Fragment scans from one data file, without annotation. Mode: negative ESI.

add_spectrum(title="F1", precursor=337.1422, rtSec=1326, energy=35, peak_list=[(96.9698,100),(257.0817,72),(275.2012,21),(291.1967,20),(293.2121,44),(293.2482,26),(309.1608,26),(318.2154,24),(319.1918,37),(319.2281,35)])

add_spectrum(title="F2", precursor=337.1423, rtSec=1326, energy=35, peak_list=[(96.9690,100),(257.0455,21),(257.0814,65),(268.8682,39),(275.2015,12),(291.1961,12),(293.1755,89),(293.2120,26),(319.1913,31),(319.2277,23)])

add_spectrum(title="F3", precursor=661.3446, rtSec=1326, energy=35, peak_list=[(485.3118,100),(486.3158,15),(617.3247,5),(643.3319,4)])

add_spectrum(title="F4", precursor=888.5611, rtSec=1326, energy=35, peak_list=[(319.2279,6),(329.2331,78),(330.2364,6),(544.3037,100),(545.3070,13),(828.5720,5),(829.4885,7)])

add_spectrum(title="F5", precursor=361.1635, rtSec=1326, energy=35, peak_list=[(221.1551,7),(236.1056,21),(293.1759,100),(294.1793,16),(317.2122,7)])

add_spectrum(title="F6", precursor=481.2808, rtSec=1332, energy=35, peak_list=[(193.0353,6),(255.2330,57),(256.2363,16),(363.2540,12),(413.1636,6),(435.3113,6),(436.3145,80),(437.3175,24),(463.2696,100),(464.2730,16)])

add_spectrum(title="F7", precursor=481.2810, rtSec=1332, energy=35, peak_list=[(152.9963,11),(255.2333,64),(256.2366,18),(363.2542,13),(413.2002,91),(414.2035,19),(436.3143,37),(437.3192,10),(463.2699,100),(464.2733,16)])

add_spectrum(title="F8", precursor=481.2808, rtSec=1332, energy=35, peak_list=[(152.9956,17),(255.2327,15),(363.2536,13),(436.3143,23),(437.3183,6),(437.3633,6),(463.2694,100),(464.2728,16)])

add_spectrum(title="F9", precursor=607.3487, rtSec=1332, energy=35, peak_list=[(431.3165,15),(545.3476,20),(546.3185,100),(547.3220,84),(548.3253,11),(589.3368,12)])

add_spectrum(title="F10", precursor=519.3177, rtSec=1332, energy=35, peak_list=[(293.2124,54),(294.2157,22),(295.2283,20),(343.2506,15),(343.2853,100),(344.2888,14),(473.1275,7),(501.3073,40),(501.3939,27),(502.3114,7)])

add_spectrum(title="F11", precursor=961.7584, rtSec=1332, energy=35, peak_list=[(287.2234,4),(659.5122,100),(660.5159,22),(902.6829,6)])

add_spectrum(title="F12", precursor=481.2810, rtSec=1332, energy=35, peak_list=[(193.0349,10),(255.2326,27),(363.2537,18),(413.1635,94),(414.1669,19),(435.3104,13),(436.3144,59),(437.3178,17),(463.2695,100),(464.2731,22)])

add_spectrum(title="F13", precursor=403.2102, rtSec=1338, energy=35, peak_list=[(335.2226,100),(336.2260,15),(357.2046,42),(358.2081,6)])

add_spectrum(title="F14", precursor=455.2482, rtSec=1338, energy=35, peak_list=[(387.2540,100),(388.2573,21),(391.2252,5)])

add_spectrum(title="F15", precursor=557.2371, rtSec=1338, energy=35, peak_list=[(245.1160,22),(289.1057,100),(290.1091,10)])

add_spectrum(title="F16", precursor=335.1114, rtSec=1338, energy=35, peak_list=[(289.1055,100),(290.1088,12),(317.2119,5)])

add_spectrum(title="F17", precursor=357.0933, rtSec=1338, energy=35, peak_list=[(289.1055,100),(290.1088,11),(313.0299,4),(313.1034,14)])

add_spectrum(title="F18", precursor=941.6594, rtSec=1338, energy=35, peak_list=[(267.1245,78),(268.1280,7),(659.5124,100),(660.5158,23),(882.5805,7)])

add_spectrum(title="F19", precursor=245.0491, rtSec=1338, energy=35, peak_list=[(80.9655,7),(151.1131,8),(165.0923,8),(191.1054,100),(192.1087,9)])

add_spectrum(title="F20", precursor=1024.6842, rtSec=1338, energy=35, peak_list=[(742.5375,100),(743.5407,29),(965.6091,12),(966.6109,5)])

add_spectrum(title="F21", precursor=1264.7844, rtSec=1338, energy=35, peak_list=[(507.2228,100),(508.2262,33),(1105.9652,4)])

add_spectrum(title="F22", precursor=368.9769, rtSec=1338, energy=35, peak_list=[(168.9892,100),(218.9860,75),(267.1236,6),(307.2278,13),(324.0607,8),(325.2384,9),(341.1431,9),(350.0412,6),(351.2175,12),(351.2539,7)])

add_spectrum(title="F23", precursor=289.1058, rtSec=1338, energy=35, peak_list=[(245.1156,100),(246.1190,7)])

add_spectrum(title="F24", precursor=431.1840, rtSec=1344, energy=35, peak_list=[(355.1677,31),(356.1711,5),(385.1781,100),(386.1815,19),(403.1887,22),(404.1922,5)])

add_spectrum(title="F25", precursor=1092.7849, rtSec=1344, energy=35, peak_list=[(335.2226,34),(742.5381,100),(743.5413,25),(1033.7090,8)])

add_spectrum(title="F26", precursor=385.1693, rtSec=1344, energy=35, peak_list=[(149.0013,10),(248.9606,8),(316.1314,17),(316.9476,7),(323.2590,21),(341.2123,7),(341.3058,12),(355.1678,100),(356.1711,13),(367.2487,77)])

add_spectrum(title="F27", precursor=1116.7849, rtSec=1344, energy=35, peak_list=[(359.2226,47),(360.2257,4),(742.5380,100),(743.5414,21),(766.5377,10),(1057.7086,7)])

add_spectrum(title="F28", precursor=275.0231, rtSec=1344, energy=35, peak_list=[(242.9966,100),(244.0000,7)])

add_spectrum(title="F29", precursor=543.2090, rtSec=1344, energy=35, peak_list=[(482.2887,5),(483.1896,100),(484.1926,26),(523.2020,79),(524.2051,20)])

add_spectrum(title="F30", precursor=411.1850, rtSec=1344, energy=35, peak_list=[(152.9964,41),(322.0510,30),(332.1869,36),(342.8911,19),(342.9805,100),(343.1308,44),(365.1643,19),(368.0572,30),(375.2174,33),(393.2646,39)])

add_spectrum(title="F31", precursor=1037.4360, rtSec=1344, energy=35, peak_list=[(485.2156,12),(529.2050,100),(530.2093,13)])

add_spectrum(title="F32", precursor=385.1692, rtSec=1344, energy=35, peak_list=[(272.1415,40),(316.1313,100),(317.1346,14),(323.2951,12),(339.2902,7),(341.2121,14),(341.3057,14),(358.1813,12),(367.2485,19),(367.2849,8)])

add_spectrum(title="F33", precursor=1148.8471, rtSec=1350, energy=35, peak_list=[(742.5389,100),(743.5421,19),(1089.7722,9)])

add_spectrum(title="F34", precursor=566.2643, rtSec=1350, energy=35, peak_list=[(390.2320,100),(391.2349,13)])

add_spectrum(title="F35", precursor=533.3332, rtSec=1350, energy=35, peak_list=[(357.3011,100),(358.3045,15),(465.2108,18),(465.3044,6),(466.2167,5),(471.3335,8),(474.2620,14),(515.3230,44),(516.3273,8)])

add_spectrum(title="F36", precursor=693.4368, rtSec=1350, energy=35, peak_list=[(333.2068,34),(335.2224,33),(337.2385,17),(355.1886,50),(356.1922,15),(359.2224,100),(360.2258,15),(361.2382,16),(516.3619,30),(517.3671,14)])

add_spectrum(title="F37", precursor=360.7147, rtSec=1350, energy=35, peak_list=[(157.0113,16),(291.8835,39),(292.9867,43),(293.1752,100),(315.2326,20),(316.0972,25),(317.2107,19),(327.6513,39),(342.1163,17),(360.7143,20)])

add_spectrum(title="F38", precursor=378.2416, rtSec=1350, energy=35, peak_list=[(242.9437,27),(251.1291,26),(299.1652,35),(308.0901,100),(309.0934,77),(335.2589,22),(345.1706,22),(346.1735,19),(360.2301,22),(361.2374,21)])

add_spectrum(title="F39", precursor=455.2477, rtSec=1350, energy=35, peak_list=[(152.9967,21),(227.2022,100),(228.2056,89),(229.2084,84),(230.2109,8),(337.1196,8),(370.1775,10),(420.1608,10),(427.1825,8),(437.2913,15)])

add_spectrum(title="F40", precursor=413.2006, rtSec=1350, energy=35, peak_list=[(192.0340,31),(278.9151,24),(279.2331,100),(346.9022,32),(347.1848,14),(371.2217,23),(371.2591,21),(372.2074,27),(378.2412,14),(395.2378,20)])

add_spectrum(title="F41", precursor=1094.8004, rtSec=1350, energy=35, peak_list=[(335.2242,20),(743.5430,5),(744.5543,100),(745.5581,25),(1035.7238,5)])

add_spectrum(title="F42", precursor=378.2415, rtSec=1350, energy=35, peak_list=[(174.9556,43),(242.9432,100),(277.1635,20),(310.9306,79),(317.2482,15),(333.2430,15),(335.2566,21),(351.1484,16),(360.2300,21),(361.2378,28)])

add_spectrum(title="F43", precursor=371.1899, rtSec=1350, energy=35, peak_list=[(267.2332,39),(292.1551,19),(303.1581,35),(309.2434,42),(313.2386,15),(327.1959,20),(335.2226,100),(336.2260,18),(352.2210,14),(353.2329,63)])

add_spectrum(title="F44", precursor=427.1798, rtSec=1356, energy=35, peak_list=[(247.1341,4),(348.2179,19),(359.2224,4),(365.1790,100),(366.1823,17),(381.1742,37),(382.1775,7),(408.3562,7)])

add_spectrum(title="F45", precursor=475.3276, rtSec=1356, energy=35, peak_list=[(157.0146,7),(251.2019,55),(277.2175,6),(278.2209,5),(279.2333,19),(299.2595,11),(357.3012,5),(457.3166,100),(457.3668,5),(458.3202,15)])

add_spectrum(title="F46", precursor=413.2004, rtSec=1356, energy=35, peak_list=[(368.9762,100),(369.9798,7)])

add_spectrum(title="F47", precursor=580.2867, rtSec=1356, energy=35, peak_list=[(223.0012,16),(283.2641,11),(297.0379,13),(493.2601,27),(512.2980,19),(520.2646,35),(520.3043,11),(537.2498,100),(561.4874,10),(563.2294,49)])

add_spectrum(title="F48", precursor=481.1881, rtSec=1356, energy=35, peak_list=[(413.2005,100),(414.2029,18)])

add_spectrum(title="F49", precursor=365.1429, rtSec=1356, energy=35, peak_list=[(174.9563,31),(209.0796,14),(297.1479,16),(297.9008,32),(303.2330,50),(305.2121,16),(321.2071,22),(321.2434,70),(347.2225,100),(347.2578,15)])

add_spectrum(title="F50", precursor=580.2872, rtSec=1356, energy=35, peak_list=[(223.0019,8),(283.2648,5),(297.0384,6),(403.2363,8),(404.2481,100),(405.2521,13),(512.2979,8),(520.2658,15),(520.3053,4),(537.2491,9)])

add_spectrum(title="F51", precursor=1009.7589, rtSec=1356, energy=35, peak_list=[(335.2233,10),(659.5128,100),(660.5162,20),(950.6844,5)])

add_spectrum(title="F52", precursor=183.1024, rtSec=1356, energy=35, peak_list=[(94.9171,5),(112.9856,28),(119.0502,11),(137.0971,9),(138.9067,16),(139.1127,100),(154.9506,4)])

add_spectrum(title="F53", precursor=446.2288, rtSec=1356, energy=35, peak_list=[(378.2412,100),(379.2443,16),(381.2794,4)])

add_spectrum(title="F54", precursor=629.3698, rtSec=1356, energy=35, peak_list=[(249.1491,9),(293.1391,100),(294.1424,10),(335.2224,90),(336.2262,10),(351.2178,4),(373.2238,4),(570.3194,36)])

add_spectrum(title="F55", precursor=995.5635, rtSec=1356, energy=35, peak_list=[(448.3063,33),(449.3098,6),(528.2627,100),(529.2662,17)])

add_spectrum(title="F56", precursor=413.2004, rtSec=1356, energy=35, peak_list=[(368.9761,100),(369.9793,8),(374.2260,11),(375.2174,7),(376.2197,5),(377.2330,21),(378.2364,4)])

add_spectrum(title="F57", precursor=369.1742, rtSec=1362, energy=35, peak_list=[(118.9926,5),(168.9894,100),(218.9861,64),(351.2537,7)])

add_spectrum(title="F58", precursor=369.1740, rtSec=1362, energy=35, peak_list=[(288.9407,37),(298.1242,54),(307.2642,40),(325.2383,49),(325.2737,36),(351.2173,40),(351.2537,100),(353.1427,42),(354.1502,86),(369.1737,54)])

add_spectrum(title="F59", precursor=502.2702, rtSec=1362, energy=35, peak_list=[(277.2173,16),(452.2776,100),(453.2811,17)])

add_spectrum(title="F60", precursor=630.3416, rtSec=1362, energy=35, peak_list=[(526.2935,100),(527.2965,13)])

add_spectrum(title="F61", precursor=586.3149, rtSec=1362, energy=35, peak_list=[(526.2932,100),(527.2963,19)])

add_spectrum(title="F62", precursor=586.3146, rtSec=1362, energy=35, peak_list=[(526.2936,11),(527.2967,100),(528.3013,69)])

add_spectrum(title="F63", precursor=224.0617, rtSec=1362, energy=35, peak_list=[(78.9591,29),(96.9601,100),(152.9958,24),(168.0431,17),(179.1441,10),(194.0822,75),(195.0857,6)])

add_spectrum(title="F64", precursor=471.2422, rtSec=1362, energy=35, peak_list=[(292.1225,5),(351.1636,100),(352.1669,16),(391.2127,5),(391.2854,4),(403.2131,9),(413.1638,5),(427.3211,4),(453.2853,5)])

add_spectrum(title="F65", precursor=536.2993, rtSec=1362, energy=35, peak_list=[(476.2777,100),(477.2812,17)])

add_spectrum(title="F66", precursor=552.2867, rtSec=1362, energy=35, peak_list=[(489.3227,4),(502.2937,100)])

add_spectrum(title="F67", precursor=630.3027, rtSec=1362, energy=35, peak_list=[(238.0767,5),(454.2253,6),(526.2930,100),(527.2967,20),(562.3134,9),(563.0557,9),(570.2796,11),(584.2297,11)])

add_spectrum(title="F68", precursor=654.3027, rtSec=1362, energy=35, peak_list=[(285.1254,26),(447.1336,63),(448.1365,24),(475.2897,29),(526.2929,21),(586.3145,68),(594.2803,100),(595.2836,16),(635.3782,56),(636.3817,27)])

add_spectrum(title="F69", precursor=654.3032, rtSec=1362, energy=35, peak_list=[(369.1758,7),(478.2585,33),(479.1359,19),(586.3132,15),(594.2816,22),(595.2882,100),(596.2920,70),(597.2944,11),(635.3795,13),(636.3832,9)])

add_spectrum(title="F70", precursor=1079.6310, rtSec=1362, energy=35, peak_list=[(478.2943,62),(502.2945,12),(526.2939,100),(527.2979,17),(538.3151,83),(539.3194,13),(562.3156,15),(586.3149,92),(587.3188,16),(1019.6071,31)])

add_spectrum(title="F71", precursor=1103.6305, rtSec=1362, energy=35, peak_list=[(502.2934,81),(526.2931,100),(527.2966,18),(561.3791,20),(562.3143,74),(562.3816,13),(563.3178,13),(586.3140,97),(587.3169,19),(1043.6066,24)])

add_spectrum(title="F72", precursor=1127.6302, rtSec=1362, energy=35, peak_list=[(369.1739,5),(526.2932,100),(527.2969,18),(586.3141,93),(587.3156,15),(1067.6095,15),(1068.6105,6)])

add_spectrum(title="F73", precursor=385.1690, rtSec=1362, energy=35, peak_list=[(112.9852,27),(248.9601,100),(295.0143,33),(305.2118,26),(316.9473,91),(317.1733,57),(323.2591,24),(341.3057,25),(367.2484,33),(367.2860,21)])

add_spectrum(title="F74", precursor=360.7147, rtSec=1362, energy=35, peak_list=[(291.8834,28),(293.1740,30),(299.2015,52),(315.1942,19),(316.0975,46),(317.1006,14),(317.1776,22),(317.2118,100),(317.2454,17),(343.1911,36)])

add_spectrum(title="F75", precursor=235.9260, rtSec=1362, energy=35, peak_list=[(101.9409,41),(145.9306,100),(157.0658,13),(172.1341,4)])

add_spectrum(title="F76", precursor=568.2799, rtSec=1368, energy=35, peak_list=[(392.2477,100),(393.2507,12)])

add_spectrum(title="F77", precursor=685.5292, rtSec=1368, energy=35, peak_list=[(429.2881,7),(447.2988,82),(448.3020,6),(550.2448,9),(596.4441,31),(614.4547,100),(615.4588,13),(625.2227,18),(640.2393,16),(685.5289,73)])

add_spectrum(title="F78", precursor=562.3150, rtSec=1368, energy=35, peak_list=[(502.2935,100),(503.2965,19)])

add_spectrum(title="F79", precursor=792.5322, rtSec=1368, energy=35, peak_list=[(742.5387,100),(743.5414,23)])

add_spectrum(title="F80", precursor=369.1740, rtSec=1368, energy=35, peak_list=[(168.9890,100),(218.9858,61),(272.2097,26),(301.2381,52),(323.2200,40),(333.2068,47),(334.2102,45),(350.1871,28),(351.2178,44),(351.2532,26)])

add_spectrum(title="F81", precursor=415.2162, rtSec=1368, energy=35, peak_list=[(278.9149,15),(279.2331,100),(280.2366,13),(346.1772,12),(346.9022,23),(371.2226,13),(371.2587,21),(384.2189,13),(395.2377,35),(397.2357,12)])

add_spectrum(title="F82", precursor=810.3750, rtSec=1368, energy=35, peak_list=[(231.0216,100),(232.0250,9),(253.2171,8),(317.0582,45),(318.0617,6),(478.2933,46),(479.2967,9),(742.5373,25),(743.5409,6),(750.5424,13)])

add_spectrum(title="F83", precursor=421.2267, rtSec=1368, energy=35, peak_list=[(152.9955,9),(227.1285,10),(284.2673,10),(341.2692,13),(349.2414,5),(359.2586,5),(377.2329,100),(377.2684,9),(378.2364,16),(403.2489,10)])

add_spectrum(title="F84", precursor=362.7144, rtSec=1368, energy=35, peak_list=[(294.8858,23),(305.1730,28),(316.8695,15),(319.2277,28),(328.1624,15),(332.1501,18),(344.8644,100),(345.2065,19),(345.2437,18),(362.7140,30)])

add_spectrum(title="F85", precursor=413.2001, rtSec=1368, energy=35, peak_list=[(277.2173,63),(278.2206,12),(300.0660,54),(351.1630,22),(368.9759,39),(369.1739,12),(386.2125,19),(387.2155,17),(395.2795,100),(396.2831,17)])

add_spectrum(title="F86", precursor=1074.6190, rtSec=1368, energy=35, peak_list=[(317.0583,23),(742.5376,100),(743.5412,31)])

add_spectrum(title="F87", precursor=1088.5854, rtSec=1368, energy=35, peak_list=[(811.4744,19),(813.4673,7),(859.4743,36),(860.4775,10),(893.4570,11),(982.5752,14),(1008.5909,100),(1009.5943,34),(1044.5944,8),(1070.5729,11)])

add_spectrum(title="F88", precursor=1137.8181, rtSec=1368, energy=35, peak_list=[(380.2568,100),(381.2604,12)])

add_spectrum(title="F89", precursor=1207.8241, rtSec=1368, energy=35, peak_list=[(450.2621,100),(451.2658,15),(714.3531,6)])

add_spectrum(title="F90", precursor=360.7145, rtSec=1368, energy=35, peak_list=[(189.1652,65),(199.1493,21),(293.1748,67),(293.2117,22),(299.2379,47),(317.1762,47),(317.2117,100),(317.2469,29),(343.2278,97),(360.7142,38)])

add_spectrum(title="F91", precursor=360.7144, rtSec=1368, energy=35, peak_list=[(229.1957,36),(273.1857,73),(285.1857,17),(291.8836,20),(292.9868,28),(315.0904,37),(317.2118,49),(325.2169,25),(343.2277,100),(360.7142,38)])

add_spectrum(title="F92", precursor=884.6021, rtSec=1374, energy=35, peak_list=[(253.2174,9),(478.2935,100),(479.2967,13),(825.5283,5)])

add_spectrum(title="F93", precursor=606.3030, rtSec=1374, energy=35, peak_list=[(407.2203,5),(429.2512,7),(430.2634,100),(431.2668,14),(538.3145,14),(546.2807,22)])

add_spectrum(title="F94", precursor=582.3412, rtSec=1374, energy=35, peak_list=[(478.2933,100),(479.2966,17),(522.3194,22)])

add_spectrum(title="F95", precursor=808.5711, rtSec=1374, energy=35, peak_list=[(253.2175,11),(313.2385,5),(315.2541,100),(316.2575,11),(478.2934,95),(479.2968,15),(747.5663,5),(749.4960,7)])

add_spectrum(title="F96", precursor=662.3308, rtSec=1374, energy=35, peak_list=[(303.2332,8),(500.2777,100),(501.2812,18),(542.2886,5),(602.3459,7)])

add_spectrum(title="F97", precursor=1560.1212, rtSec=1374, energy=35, peak_list=[(742.5378,100),(743.5414,96),(744.5460,13),(802.5589,92),(803.5622,100),(804.5656,18),(1501.1025,71),(1502.1052,29)])

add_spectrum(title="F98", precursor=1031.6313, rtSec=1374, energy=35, peak_list=[(478.2940,100),(479.2973,12),(538.3147,100),(539.3182,13),(971.6095,15)])

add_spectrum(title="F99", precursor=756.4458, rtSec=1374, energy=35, peak_list=[(253.2172,14),(263.1288,73),(264.1321,7),(478.2934,100),(479.2965,18)])

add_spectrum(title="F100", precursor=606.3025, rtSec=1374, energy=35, peak_list=[(407.2197,20),(478.2922,19),(502.2933,20),(537.3313,19),(538.3128,66),(539.2155,24),(545.2970,65),(546.2814,100),(547.2846,16),(561.1961,24)])
